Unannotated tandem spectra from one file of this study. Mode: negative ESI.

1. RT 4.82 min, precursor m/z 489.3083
mz,intensity
311.1682,100
105.0162,88
285.2621,88
383.2075,88
487.2653,88

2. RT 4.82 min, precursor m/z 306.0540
mz,intensity
61.9864,100

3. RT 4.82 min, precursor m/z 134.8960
mz,intensity
99.9278,100
92.0248,52
66.0109,19
64.0064,13
107.0531,13
64.0020,6
81.0248,5

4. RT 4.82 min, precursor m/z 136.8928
mz,intensity
99.9236,100
76.9687,75
41.9954,50
121.0191,21

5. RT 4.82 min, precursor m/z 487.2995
mz,intensity
59.0119,100
443.2219,100

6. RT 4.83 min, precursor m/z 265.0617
mz,intensity
205.1594,100
96.9572,41
41.9954,25
59.0087,25
87.0075,17
250.0628,17
61.9843,8
96.9516,8
106.0248,8
151.9995,8
177.9880,8
190.9979,8
46.9957,7
83.0222,7

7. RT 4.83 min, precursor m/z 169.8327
mz,intensity
134.8670,100
134.0471,52
132.8623,20
41.9970,13
107.0359,13
110.0337,6

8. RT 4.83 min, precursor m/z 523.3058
mz,intensity
283.2604,100
480.2995,42
523.3091,31
152.9992,21
480.2841,10
506.2886,10
204.0596,9
255.2275,9
281.2427,9

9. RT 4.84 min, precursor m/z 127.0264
mz,intensity
44.9984,100
113.6258,87

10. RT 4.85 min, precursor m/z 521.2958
mz,intensity
281.2432,100
478.2855,12
521.2965,12
504.2555,6

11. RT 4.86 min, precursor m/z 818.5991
mz,intensity
744.5498,100
255.2366,8
671.4783,5
697.4909,5
755.5236,5

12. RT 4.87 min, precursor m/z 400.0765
mz,intensity
61.9854,100

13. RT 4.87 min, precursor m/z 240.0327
mz,intensity
61.9854,100

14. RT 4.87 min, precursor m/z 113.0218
mz,intensity
68.9962,100
44.9957,40
55.0207,40
67.0155,20

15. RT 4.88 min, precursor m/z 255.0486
mz,intensity
61.9864,100

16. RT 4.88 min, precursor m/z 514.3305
mz,intensity
61.9843,100

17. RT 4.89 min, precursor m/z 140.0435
mz,intensity
40.0030,100
59.0130,100
61.9842,88

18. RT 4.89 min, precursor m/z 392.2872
mz,intensity
61.9854,100
152.0048,100
154.0545,67
59.0098,33
59.0130,33
135.0231,29
201.0209,29
285.1198,29
332.2635,29
349.2230,29

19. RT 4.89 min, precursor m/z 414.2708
mz,intensity
151.9996,100
61.9843,60
153.0080,40
154.0563,40
79.9524,17
138.9840,17
209.9581,17
265.1328,17
396.2580,17

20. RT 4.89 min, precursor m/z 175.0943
mz,intensity
59.0130,100
40.9986,49
57.0306,49
71.0106,49
138.9244,49
98.9554,43
112.0129,43

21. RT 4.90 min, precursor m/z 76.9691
mz,intensity
59.9674,100
76.9674,18

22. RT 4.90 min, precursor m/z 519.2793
mz,intensity
279.2279,100
151.9996,47
166.0114,17
476.2990,17
519.2770,17
153.0062,11
166.0223,11
239.0431,11
59.0130,6
146.9635,5
235.1309,5
281.2384,5
440.2878,5

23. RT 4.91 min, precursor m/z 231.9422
mz,intensity
61.9890,100
161.0565,4
42.0011,3
76.9702,3

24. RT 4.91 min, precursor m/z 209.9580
mz,intensity
61.9876,100
59.0162,16
42.0054,5
66.0064,5
149.0476,5

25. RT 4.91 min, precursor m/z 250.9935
mz,intensity
166.0187,100
86.0223,17
61.9854,13
79.9561,13
106.9762,13
166.0060,13
96.9559,8
84.9883,4
102.0539,4
124.0100,4
189.0004,4
45.9931,4

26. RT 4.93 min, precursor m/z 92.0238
mz,intensity
64.0068,100
92.0225,33

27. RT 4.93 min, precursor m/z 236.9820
mz,intensity
59.0098,100
151.9996,69
71.0106,60
85.0259,47
44.9967,30
89.0214,25
87.0063,23
106.9776,21
79.9536,18
99.0057,12
113.0204,11
61.9854,7
57.0327,7
75.0082,6

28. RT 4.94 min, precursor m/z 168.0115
mz,intensity
81.9492,100
82.9595,36
108.9748,27
132.8650,27
168.0130,18
93.0369,8

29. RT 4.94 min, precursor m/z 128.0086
mz,intensity
41.9972,100
45.9912,6

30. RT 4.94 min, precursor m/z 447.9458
mz,intensity
151.9995,100
61.9865,3

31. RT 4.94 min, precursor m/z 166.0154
mz,intensity
79.9561,100
106.9747,12
80.9641,11
166.0185,5
124.0099,5

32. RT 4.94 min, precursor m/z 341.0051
mz,intensity
151.9995,100
166.0149,36
79.9536,6
59.0097,5
106.9775,5

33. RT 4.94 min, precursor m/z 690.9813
mz,intensity
152.0047,100
326.9877,80
325.9458,27
341.0125,27
151.9856,13
166.0058,13
340.9917,13
106.9790,12
287.0867,12
617.4410,12

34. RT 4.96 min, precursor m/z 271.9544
mz,intensity
152.0050,100
96.9588,24
79.9513,6
106.9764,6
89.0230,5
140.9878,5

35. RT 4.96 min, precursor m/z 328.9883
mz,intensity
61.9853,100
151.9976,13
153.9933,10

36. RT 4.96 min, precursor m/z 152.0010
mz,intensity
79.9549,100
106.9777,11
80.9617,8

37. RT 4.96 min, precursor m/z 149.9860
mz,intensity
78.9608,100
42.0029,29
59.0240,14
78.9546,14

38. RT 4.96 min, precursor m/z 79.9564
mz,intensity
79.9573,100
79.9523,50

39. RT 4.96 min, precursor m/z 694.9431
mz,intensity
151.9996,100
326.9880,25
153.9971,17
328.0036,17
328.9928,17
689.5436,17
277.2059,7
638.2384,7

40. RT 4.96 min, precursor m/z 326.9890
mz,intensity
151.9978,100
106.9775,4
79.9523,3

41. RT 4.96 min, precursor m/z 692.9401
mz,intensity
151.9997,100
326.9908,44

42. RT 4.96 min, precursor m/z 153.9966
mz,intensity
81.9518,100
108.9719,20
82.9582,11
79.9523,5
153.9952,4

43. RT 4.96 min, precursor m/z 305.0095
mz,intensity
151.9995,100
106.9775,4

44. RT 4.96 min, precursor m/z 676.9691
mz,intensity
151.9995,100
326.9879,83

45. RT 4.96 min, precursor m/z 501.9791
mz,intensity
151.9977,100
326.9929,7

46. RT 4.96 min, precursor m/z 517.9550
mz,intensity
151.9960,100
326.9853,21

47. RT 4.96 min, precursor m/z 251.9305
mz,intensity
59.0129,100
116.9271,41
100.9316,28
152.0012,10
89.0240,6
151.9891,6
79.9636,4
99.9249,4
106.9747,4

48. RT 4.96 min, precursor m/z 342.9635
mz,intensity
151.9977,100
283.2652,19
106.9790,5

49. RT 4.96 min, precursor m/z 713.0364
mz,intensity
326.9853,100
151.9995,64
501.9763,6

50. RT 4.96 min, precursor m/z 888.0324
mz,intensity
326.9934,100
676.9657,35
151.9997,26
236.9826,9
676.9255,9
135.0297,8
191.0156,8
500.5824,8
697.0548,8
751.8386,8

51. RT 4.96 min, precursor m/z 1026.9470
mz,intensity
851.9734,100
676.9511,61
676.9766,51
326.9908,42
851.9202,22
1026.9559,22
501.9865,15
151.9962,7
618.8936,7
660.8765,7
444.7504,6
836.8196,6

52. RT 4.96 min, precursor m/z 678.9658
mz,intensity
151.9996,100
328.9927,57
326.9981,53
153.9953,23
61.9887,7
283.2606,7
619.2593,7

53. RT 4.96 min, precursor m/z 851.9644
mz,intensity
326.9904,100
676.9684,41
152.0012,9
501.9795,7

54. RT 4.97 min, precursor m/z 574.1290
mz,intensity
151.9994,100
305.0135,10

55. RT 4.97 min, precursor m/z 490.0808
mz,intensity
151.9995,100

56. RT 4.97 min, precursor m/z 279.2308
mz,intensity
279.2329,100
59.0120,80
57.0307,20
42.9979,17
73.0287,17
97.0223,17
134.0452,17
217.0553,17
235.1010,17

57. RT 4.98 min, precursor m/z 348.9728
mz,intensity
173.9828,100
152.0013,80
153.0027,52
59.0108,38
61.9887,38
134.0482,38
135.0475,26
149.9773,13
44.9957,11
101.0218,11
125.0950,11
171.0252,11
207.0084,11
330.8684,11

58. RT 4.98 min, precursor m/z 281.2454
mz,intensity
151.9959,100
61.9864,67
148.0555,33
120.9819,29
196.0684,29
224.0722,29

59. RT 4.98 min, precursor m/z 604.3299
mz,intensity
151.9997,100
431.2119,11
152.9942,9
431.1915,4
513.2457,4

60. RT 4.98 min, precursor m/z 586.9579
mz,intensity
151.9979,100
236.9740,79
326.9858,11

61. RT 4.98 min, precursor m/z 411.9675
mz,intensity
151.9997,100
236.9718,8

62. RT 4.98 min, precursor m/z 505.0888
mz,intensity
152.0000,100
166.0137,12
59.0127,8
154.0009,8

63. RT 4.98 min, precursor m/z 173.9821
mz,intensity
149.9861,100
41.9963,19
79.9537,15
137.9308,8
65.9915,3
118.0312,3

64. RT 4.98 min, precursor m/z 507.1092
mz,intensity
151.9977,100

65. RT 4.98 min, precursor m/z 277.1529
mz,intensity
59.0075,100
61.9875,100
73.0297,100
91.0487,100
100.9258,100
130.0786,100
146.0580,100
277.1516,100
113.0187,88
127.0023,88
233.1445,88

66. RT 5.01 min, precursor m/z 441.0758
mz,intensity
173.9774,100
151.9997,73
134.0451,19
59.0184,6
130.0038,5
292.0723,5
423.2401,5

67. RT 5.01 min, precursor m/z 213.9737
mz,intensity
149.9844,100
59.0077,33
132.8637,33
149.9776,33
173.9794,33
50.0009,29
103.0258,29

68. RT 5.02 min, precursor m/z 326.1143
mz,intensity
134.0466,100
59.0129,4

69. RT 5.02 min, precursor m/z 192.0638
mz,intensity
79.9598,100
79.9523,80
106.9776,40
59.0097,20
76.0225,20
148.0267,20
44.9957,17

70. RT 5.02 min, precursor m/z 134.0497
mz,intensity
107.0385,100
134.0482,56
92.0247,39
65.0150,16
68.0265,9
65.0093,5
80.0238,4

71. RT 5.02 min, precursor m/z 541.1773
mz,intensity
134.0433,100
271.0570,36
406.1070,19
152.0029,3

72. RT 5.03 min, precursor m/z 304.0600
mz,intensity
85.0245,100
134.0417,100
151.9977,100
59.0075,49
80.9085,49
171.9806,49
122.9746,43

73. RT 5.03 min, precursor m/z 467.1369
mz,intensity
422.1060,100
134.0433,90
199.0344,45
287.0511,45
292.0791,34
253.2099,23
334.0916,23
59.0097,11
61.9853,11
146.0464,11
449.2080,11
71.0081,10
111.0822,10
129.9764,10

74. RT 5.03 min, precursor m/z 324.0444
mz,intensity
134.0449,100
266.0835,6
59.0086,3
151.9959,3
180.0414,3

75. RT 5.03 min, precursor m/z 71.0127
mz,intensity
41.0030,100
53.0029,53
69.0008,15
71.0117,6

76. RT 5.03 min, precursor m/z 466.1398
mz,intensity
134.0454,100
421.1184,20
86.0265,15
61.9868,10
430.0270,10
85.0300,5
129.0157,5
291.0854,5
121.9426,4
172.9687,4
249.9946,4
279.1251,4
320.9355,4
403.2739,4

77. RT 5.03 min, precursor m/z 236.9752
mz,intensity
59.0119,100
152.0011,40
71.0117,32
85.0271,23
87.0062,20
44.9957,18
89.0226,14
79.9548,10
106.9775,9
75.0057,7
57.0338,3

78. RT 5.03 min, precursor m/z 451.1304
mz,intensity
255.2337,100
59.0128,17
120.9714,17
138.9727,17
195.0082,17
146.9571,8
152.9928,8
188.9625,7
248.0562,7
419.9243,7

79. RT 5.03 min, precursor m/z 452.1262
mz,intensity
134.0433,100
317.0684,91
452.1239,52
317.0559,25
334.0916,12
256.2328,8
271.0639,8
113.0203,4
129.0216,4
146.9702,4
289.0800,4
190.9960,3
245.0366,3

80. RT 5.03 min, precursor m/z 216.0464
mz,intensity
59.0130,100
50.0017,29
130.0548,29

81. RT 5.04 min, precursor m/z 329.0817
mz,intensity
61.9864,100

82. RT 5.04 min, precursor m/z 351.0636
mz,intensity
134.0434,100
59.0108,88
61.9865,18
156.0320,7
255.2232,7
266.0793,7
188.9366,4
219.0210,4
99.0475,3
261.0116,3
306.0757,3

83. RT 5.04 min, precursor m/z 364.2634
mz,intensity
96.9654,100
61.9842,75
110.0643,75
134.0385,75
134.0498,75
151.9977,75
59.0151,50
154.0631,50
266.2005,50
72.9890,24
153.0026,24
229.0456,24
320.2541,24
84.0094,21

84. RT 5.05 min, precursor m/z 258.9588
mz,intensity
199.1727,100
61.9853,80
149.9817,60
173.9896,60
41.9998,20
69.0359,20
87.0078,20
88.0368,20
119.0108,17
141.0166,17
158.9647,17
231.0118,17

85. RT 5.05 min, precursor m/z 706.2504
mz,intensity
151.9992,100
61.9841,5

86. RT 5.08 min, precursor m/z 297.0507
mz,intensity
148.0369,100
182.0219,21
59.0151,9
151.9961,9
165.0654,9
191.0755,9
121.0484,4
163.0456,4
182.0143,4
281.0194,4
143.0574,4

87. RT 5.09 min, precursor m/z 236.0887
mz,intensity
173.9809,100
61.9865,55
149.9825,31
152.0030,31
59.0097,25
79.9523,12
151.9788,6
55.0217,5
77.9664,5
137.0374,5

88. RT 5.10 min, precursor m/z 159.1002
mz,intensity
59.0119,100
75.0033,24
113.0964,21
141.0908,21

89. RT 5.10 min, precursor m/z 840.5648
mz,intensity
151.9978,100
766.5235,23
79.9598,5
208.1181,5
589.9247,5
693.4175,5
758.4807,5
823.2334,5

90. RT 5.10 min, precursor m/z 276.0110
mz,intensity
276.0091,100
171.0181,17
98.0239,12
203.9998,12
94.9822,6
195.9078,5
206.9783,5

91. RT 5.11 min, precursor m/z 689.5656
mz,intensity
689.5668,100
253.2217,4
687.3138,2
214.9729,2
515.9355,2
644.1119,2
